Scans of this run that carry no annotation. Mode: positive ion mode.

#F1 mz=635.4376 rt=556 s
Large, >30% at m/z 87.051, 99.085, 117.096, 133.090, 157.128, 175.138, 313.202, 331.207, 349.188, 371.239, 389.249, 418.258, 447.292, 505.332, 563.376, 581.353, 621.418.
Medium, 5-30% at m/z 115.080, 144.082, 157.109, 177.116, 233.179, 407.229, 429.282, 448.293, 465.268, 476.302, 506.338, 523.309, 534.338, 632.412.

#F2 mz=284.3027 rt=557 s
Large, >30% at m/z 84.088, 266.289.
Medium, 5-30% at m/z 97.105.

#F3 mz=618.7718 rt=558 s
Large, >30% at m/z 115.081, 117.096, 133.091, 175.138, 233.179, 313.200, 363.202, 389.255, 447.293, 505.336, 563.378, 595.372.
Medium, 5-30% at m/z 87.050, 99.086, 157.110, 157.125, 305.159, 367.228, 371.245, 390.256, 396.243, 421.244, 425.265, 429.284, 454.285, 483.306, 512.327, 540.011, 615.402, 615.737.

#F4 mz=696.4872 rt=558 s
Large, >30% at m/z 87.049, 89.066, 99.086, 115.081, 117.096, 133.090, 144.081, 157.127, 175.136, 177.118, 233.179, 419.261, 447.295, 693.458, 693.790.
Medium, 5-30% at m/z 108.092, 188.108, 291.219, 389.242, 393.214, 449.276, 463.292, 493.296, 505.328, 507.311, 565.353, 609.385, 621.419, 651.430, 681.447, 683.418, 693.116.

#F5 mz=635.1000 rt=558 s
Large, >30% at m/z 89.065, 117.096, 133.090, 157.128, 175.137, 233.180, 313.200, 389.253, 407.230, 447.294, 505.328, 563.374, 621.417.
Medium, 5-30% at m/z 87.049, 99.087, 115.081, 177.118, 186.129, 331.210, 349.185, 371.244, 409.267, 418.253, 448.303, 476.299, 523.312, 534.339, 581.359, 622.422, 632.162, 632.405.

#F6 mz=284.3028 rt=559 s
Large, >30% at m/z 84.088, 95.093, 266.286.
Medium, 5-30% at m/z 69.078, 70.071, 98.103.

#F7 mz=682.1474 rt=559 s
Large, >30% at m/z 87.050, 89.065, 99.086, 115.080, 117.096, 133.090, 157.126, 175.137, 177.116, 233.179, 347.206, 349.187, 389.248, 391.234, 405.248, 419.262, 432.269, 447.282, 449.277, 463.286, 477.305, 493.295, 565.358, 579.374, 593.389, 637.411, 651.430, 653.406, 667.428, 678.778, 679.114, 679.452, 679.683.

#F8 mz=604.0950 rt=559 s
Large, >30% at m/z 115.080, 117.096, 133.090, 175.137, 233.178, 313.201, 319.175, 331.211, 377.217, 389.255, 403.252, 447.296, 493.301, 505.334, 551.341, 563.379.
Medium, 5-30% at m/z 87.051, 99.084, 151.090, 255.162, 371.245, 374.232, 390.257, 432.278, 435.262, 448.298, 461.291, 490.817, 491.317, 519.338, 564.378.

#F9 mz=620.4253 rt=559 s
Large, >30% at m/z 99.085, 117.096, 133.091, 157.129, 175.138, 233.179, 313.203, 331.214, 389.251, 421.244, 425.267, 447.296, 454.284, 483.310, 505.338, 506.347, 540.008, 563.380, 595.367.
Medium, 5-30% at m/z 87.051, 305.161, 363.204, 371.246, 396.246, 448.298, 479.284, 483.808, 512.327, 537.323, 541.348, 564.384.

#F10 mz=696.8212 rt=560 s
Large, >30% at m/z 87.050, 89.066, 99.087, 115.080, 117.096, 133.090, 157.127, 175.137, 177.118, 233.178, 389.252, 433.279, 447.294, 505.336, 563.380, 679.463, 693.457, 693.788.
Medium, 5-30% at m/z 144.081, 186.127, 331.209, 375.239, 391.231, 426.255, 455.272, 535.349, 539.304, 549.357, 607.393, 621.418, 655.389, 665.447, 693.112, 694.453.

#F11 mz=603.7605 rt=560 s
Large, >30% at m/z 87.049, 99.085, 115.080, 117.096, 133.091, 157.127, 175.138, 186.130, 313.203, 331.211, 377.217, 389.253, 403.256, 432.275, 435.259, 447.297, 490.313, 493.300, 505.336, 519.337, 551.347, 563.381, 600.389, 600.731.
Medium, 5-30% at m/z 151.091, 157.108, 177.118, 233.181, 371.244, 390.257, 448.304, 461.293, 577.380.

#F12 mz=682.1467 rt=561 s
Large, >30% at m/z 87.050, 89.065, 99.085, 115.081, 117.096, 133.090, 144.082, 157.126, 175.136, 177.118, 233.180, 389.254, 433.275, 447.295, 491.312, 505.338, 549.359, 563.379, 607.400, 611.364, 621.421, 669.405, 678.778, 679.112, 679.447.
Medium, 5-30% at m/z 166.095, 313.202, 331.211, 361.220, 463.292, 651.430, 665.440, 680.463.

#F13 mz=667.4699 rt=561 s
Large, >30% at m/z 87.050, 89.066, 99.086, 108.092, 115.080, 117.096, 133.090, 157.127, 175.138, 177.117, 233.177, 405.245, 419.265, 447.290, 449.275, 463.294, 477.306, 505.331, 521.329, 593.391, 623.395, 651.428, 653.412, 664.105, 664.440.
Medium, 5-30% at m/z 349.181, 361.226, 377.213, 563.376, 637.414.

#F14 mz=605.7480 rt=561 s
Large, >30% at m/z 605.739.
Medium, 5-30% at m/z 117.095, 175.137, 389.252, 447.296, 505.338, 563.375.
Small, <5% at m/z 115.080, 133.091, 157.108, 157.127, 233.177, 313.200, 331.213, 371.247, 377.215, 390.257, 403.252, 429.282, 432.269, 435.256, 445.279, 448.303, 461.291, 461.798, 490.311, 493.300, 519.331, 551.344, 603.405.

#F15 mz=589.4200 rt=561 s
Large, >30% at m/z 117.095, 175.137, 186.129, 233.178, 313.204, 331.213, 371.244, 389.253, 447.295, 448.302, 449.277, 468.302, 505.336, 507.320, 563.378, 565.358, 587.551, 587.881.
Medium, 5-30% at m/z 89.067, 99.086, 133.092, 157.127, 177.117, 333.191, 352.216, 391.232, 410.268, 497.321, 555.361, 586.056.

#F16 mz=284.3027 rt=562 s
Large, >30% at m/z 84.086, 97.107, 266.289.
Medium, 5-30% at m/z 69.075, 70.070, 81.075, 83.091, 95.090, 98.099.

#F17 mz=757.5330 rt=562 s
Large, >30% at m/z 117.096, 157.126, 175.136, 186.130, 233.179, 331.211, 389.254, 447.294, 505.335, 563.378, 621.418, 679.458, 737.501.
Medium, 5-30% at m/z 87.050, 99.086, 115.080, 133.090, 157.109, 177.116, 215.150, 244.169, 291.221, 313.202, 371.242, 390.257, 429.285, 445.277, 448.298, 487.326, 503.324, 506.338, 561.362, 564.380, 622.424, 680.468, 738.510.

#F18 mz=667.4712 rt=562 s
Large, >30% at m/z 99.086, 117.096, 133.091, 157.127, 175.137, 177.117, 233.179, 389.254, 393.214, 447.294, 505.335, 563.375, 664.097, 664.437.
Medium, 5-30% at m/z 87.051, 89.066, 115.080, 144.083, 313.204, 331.211, 371.240, 375.236, 411.249, 477.305, 491.320, 567.345, 593.390, 625.378, 664.768, 665.448.

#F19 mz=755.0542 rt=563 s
Large, >30% at m/z 99.086, 117.096, 157.108, 157.127, 175.138, 186.129, 233.179, 389.254, 447.296, 505.337, 563.379, 621.418, 679.459, 737.504.
Medium, 5-30% at m/z 108.091, 115.080, 133.091, 137.111, 177.119, 215.150, 234.182, 244.171, 291.221, 313.202, 331.212, 371.239, 390.255, 448.297, 506.339, 564.382, 622.424, 680.462, 698.127, 698.467, 738.507, 751.490.

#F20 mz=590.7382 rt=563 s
Large, >30% at m/z 117.096, 175.137, 313.205, 331.211, 389.251, 447.294, 505.336, 563.377, 565.360, 588.133, 588.384.
Medium, 5-30% at m/z 81.037, 87.049, 89.066, 157.109, 177.117, 186.129, 233.177, 333.189, 371.241, 380.250, 381.238, 390.256, 391.232, 409.270, 439.281, 448.294, 449.274, 468.301, 468.805, 497.322, 564.390, 587.880.

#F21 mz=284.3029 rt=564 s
Large, >30% at m/z 284.299.
Medium, 5-30% at m/z 83.092, 84.086, 97.106, 266.290.
Small, <5% at m/z 69.077, 70.071, 98.100, 154.167, 267.286.

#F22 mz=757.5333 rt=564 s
Large, >30% at m/z 117.096, 157.108, 157.127, 175.137, 186.129, 233.178, 331.212, 389.254, 447.296, 505.336, 563.378, 621.417, 679.461, 737.504.
Medium, 5-30% at m/z 99.086, 115.081, 133.091, 177.120, 215.149, 244.170, 255.160, 313.201, 371.241, 390.256, 429.287, 445.278, 448.299, 503.322, 506.338, 561.360, 564.382, 622.423, 677.443, 680.463, 732.152, 738.504.

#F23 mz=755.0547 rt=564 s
Large, >30% at m/z 99.086, 117.096, 157.108, 157.127, 175.138, 186.128, 233.178, 313.202, 331.213, 389.254, 447.295, 505.337, 563.379, 621.418, 622.420, 679.461, 737.505.
Medium, 5-30% at m/z 87.049, 108.091, 115.080, 133.091, 176.142, 215.149, 244.171, 291.218, 371.241, 390.260, 445.277, 448.294, 506.337, 561.370, 564.378, 680.465, 711.957, 732.482, 738.505.

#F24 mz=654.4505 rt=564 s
Large, >30% at m/z 89.066, 99.086, 115.080, 117.096, 133.091, 157.127, 175.137, 177.117, 233.179, 331.208, 349.187, 375.237, 389.252, 447.292, 505.335, 563.378, 621.419, 639.396, 651.428.
Medium, 5-30% at m/z 87.049, 157.109, 313.200, 405.250, 433.280, 581.351.

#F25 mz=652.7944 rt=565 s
Large, >30% at m/z 99.086, 115.080, 117.096, 133.091, 157.126, 175.137, 233.179, 313.200, 349.188, 389.254, 447.291, 476.300, 505.334, 563.371, 581.352, 621.417, 639.393, 649.430, 649.762.
Medium, 5-30% at m/z 87.049, 89.066, 177.117, 331.211, 371.242, 375.236, 407.229, 419.264, 433.274, 465.272, 491.322, 549.366, 564.376, 607.404, 622.422.

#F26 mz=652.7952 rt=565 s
Large, >30% at m/z 87.050, 99.086, 115.081, 117.097, 133.091, 157.125, 175.137, 177.117, 233.178, 349.185, 389.252, 407.226, 447.292, 505.333, 523.311, 563.378, 581.350, 621.417, 639.394, 649.426, 649.761.
Medium, 5-30% at m/z 89.065, 313.202, 331.210, 433.278, 448.297, 465.266, 476.295, 491.316, 506.339, 534.339, 549.361, 564.381, 595.370, 607.401.

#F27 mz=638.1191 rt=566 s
Large, >30% at m/z 87.050, 99.086, 115.080, 117.096, 133.091, 157.126, 175.137, 233.180, 389.253, 425.265, 447.290, 505.338, 563.376, 634.753, 635.088, 635.416, 635.662, 635.915, 636.163.
Medium, 5-30% at m/z 89.065, 108.092, 313.202, 361.220, 371.244, 419.260, 449.276, 477.303, 593.387, 621.421, 635.759.

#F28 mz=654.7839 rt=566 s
Large, >30% at m/z 87.049, 115.082, 117.096, 133.091, 157.127, 175.137, 233.179, 313.202, 331.212, 349.186, 371.241, 389.248, 407.227, 447.292, 505.332, 534.342, 563.375, 581.356, 621.415, 639.397.
Medium, 5-30% at m/z 89.065, 99.086, 144.082, 157.109, 177.118, 360.215, 418.262, 448.296, 476.300, 476.800, 506.335, 549.361, 564.380.

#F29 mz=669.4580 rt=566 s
Large, >30% at m/z 115.079, 117.096, 133.091, 157.129, 175.137, 233.178, 313.202, 331.212, 382.228, 389.255, 393.210, 411.248, 440.270, 447.293, 469.293, 498.311, 505.337, 563.378, 564.381, 621.421, 625.379.
Medium, 5-30% at m/z 87.049, 99.086, 371.241, 380.250, 448.297, 506.336, 556.351, 567.331, 622.424.

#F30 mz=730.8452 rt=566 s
Large, >30% at m/z 117.096, 133.090, 157.127, 175.138, 727.144, 727.474, 727.810, 728.492.
Medium, 5-30% at m/z 87.049, 89.065, 99.086, 108.091, 115.081, 144.082, 166.095, 177.118, 233.178, 363.205, 389.241, 405.245, 419.262, 447.283, 477.304, 505.334, 521.329, 563.381, 593.384, 611.362, 623.401, 637.415, 678.111, 678.446, 711.449, 725.468, 728.146, 728.996.

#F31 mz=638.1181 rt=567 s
Large, >30% at m/z 87.050, 99.086, 115.080, 117.096, 133.089, 157.127, 175.137, 233.178, 313.202, 363.202, 389.252, 447.295, 454.289, 505.336, 563.376, 595.370, 621.419, 634.753, 635.414, 635.660, 635.911.
Medium, 5-30% at m/z 89.066, 177.117, 305.162, 331.209, 371.246, 396.245, 421.243, 425.264, 433.276, 491.320, 635.088, 636.166.

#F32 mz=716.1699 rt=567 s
Large, >30% at m/z 89.066, 99.086, 115.080, 117.096, 133.091, 157.127, 175.137, 177.117, 233.179, 712.462, 712.801, 713.136, 713.469.
Medium, 5-30% at m/z 87.050, 144.083, 363.201, 391.230, 393.210, 410.259, 419.263, 447.289, 461.291, 477.306, 483.310, 507.317, 521.332, 523.310, 563.378, 593.389, 609.382, 623.400, 637.413, 651.426, 653.407, 709.473.

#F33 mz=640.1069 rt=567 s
Large, >30% at m/z 115.080, 117.096, 133.091, 175.139, 233.179, 313.201, 331.211, 389.254, 425.266, 447.295, 483.306, 505.337, 512.324, 563.380, 595.367, 621.419, 637.684, 637.931.
Medium, 5-30% at m/z 87.049, 99.086, 157.126, 177.117, 186.129, 305.161, 363.204, 367.223, 371.240, 396.244, 409.271, 421.246, 433.278, 448.297, 454.286, 537.333, 570.372, 637.425.

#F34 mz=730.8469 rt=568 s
Large, >30% at m/z 87.050, 99.086, 108.092, 117.096, 133.090, 157.126, 175.138, 177.116, 233.178, 727.140, 727.476, 727.811, 728.147, 728.493.
Medium, 5-30% at m/z 89.066, 115.081, 166.095, 389.252, 447.291, 477.302, 491.326, 505.320, 563.374, 565.357, 593.383, 607.412, 621.417, 678.104, 678.449, 679.461, 695.456, 697.435, 726.806, 727.987, 728.805, 729.002.

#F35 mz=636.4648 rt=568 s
Large, >30% at m/z 117.096, 157.127, 175.137, 233.178, 331.213, 363.201, 389.252, 421.241, 447.293, 505.337, 563.380, 595.371, 621.419, 634.083, 634.418, 634.750.
Medium, 5-30% at m/z 87.049, 99.085, 115.081, 133.091, 305.158, 313.202, 367.223, 396.243, 409.271, 425.267, 429.284, 454.288, 479.285, 483.307, 506.339, 537.326.

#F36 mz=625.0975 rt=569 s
Large, >30% at m/z 117.096, 447.295, 622.030.
Medium, 5-30% at m/z 99.086, 115.081, 133.091, 157.127, 175.137, 177.118, 233.180, 313.202, 319.173, 331.212, 371.240, 377.217, 389.254, 403.252, 432.276, 433.279, 435.262, 461.289, 490.312, 491.316, 493.302, 505.335, 540.010, 549.359, 551.342, 563.376, 609.383, 621.422, 622.420, 623.031.

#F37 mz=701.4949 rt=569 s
Large, >30% at m/z 117.096, 133.091, 175.137, 698.458, 698.954, 699.457.
Medium, 5-30% at m/z 87.050, 89.064, 99.087, 115.081, 157.127, 177.117, 233.179, 363.201, 405.249, 419.264, 421.244, 449.276, 463.285, 477.303, 497.324, 505.333, 579.371, 593.386, 595.365, 623.401, 637.411, 651.423, 667.421, 681.447, 695.458, 698.127, 698.795.

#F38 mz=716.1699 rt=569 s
Large, >30% at m/z 87.050, 89.065, 99.086, 115.080, 117.096, 133.091, 157.127, 175.138, 177.118, 233.176, 447.292, 491.319, 549.361, 563.380, 621.421, 712.468, 712.798, 713.137, 713.477.
Medium, 5-30% at m/z 108.091, 144.082, 349.188, 377.216, 389.250, 405.248, 433.268, 469.287, 505.326, 607.398, 663.442, 665.451, 669.410, 679.462, 713.426.

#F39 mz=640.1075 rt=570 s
Large, >30% at m/z 117.096, 133.091, 157.128, 175.137, 233.178, 305.162, 313.202, 331.210, 363.203, 389.253, 396.244, 425.263, 447.295, 454.286, 483.310, 505.335, 563.376, 595.369, 621.415, 637.429, 637.680, 637.931.
Medium, 5-30% at m/z 115.080, 144.082, 177.117, 186.129, 367.226, 371.242, 409.269, 479.285, 506.336, 512.325, 541.348, 622.424.

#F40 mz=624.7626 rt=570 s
Large, >30% at m/z 389.253, 447.296, 505.338, 622.030.
Medium, 5-30% at m/z 87.050, 99.086, 115.081, 117.095, 133.089, 151.089, 157.126, 175.137, 177.118, 233.180, 313.202, 319.174, 331.212, 371.247, 377.215, 403.249, 432.272, 435.259, 461.293, 490.312, 493.301, 506.343, 519.331, 540.008, 551.344, 563.380, 609.382, 621.418, 622.424, 623.033.

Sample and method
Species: Mus musculus
Acquired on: impact
Material: feces
Treatment: Trypanosoma cruzi infection (CL+Luc)
Infection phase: post
Health: Chagas disease (infected)
Extract: 50% methanol
Latitude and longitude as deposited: 32.84 N, 117.26 W
Time: day 17 post-infection
Method: LC-MS C18 positive ESI, maXis Impact
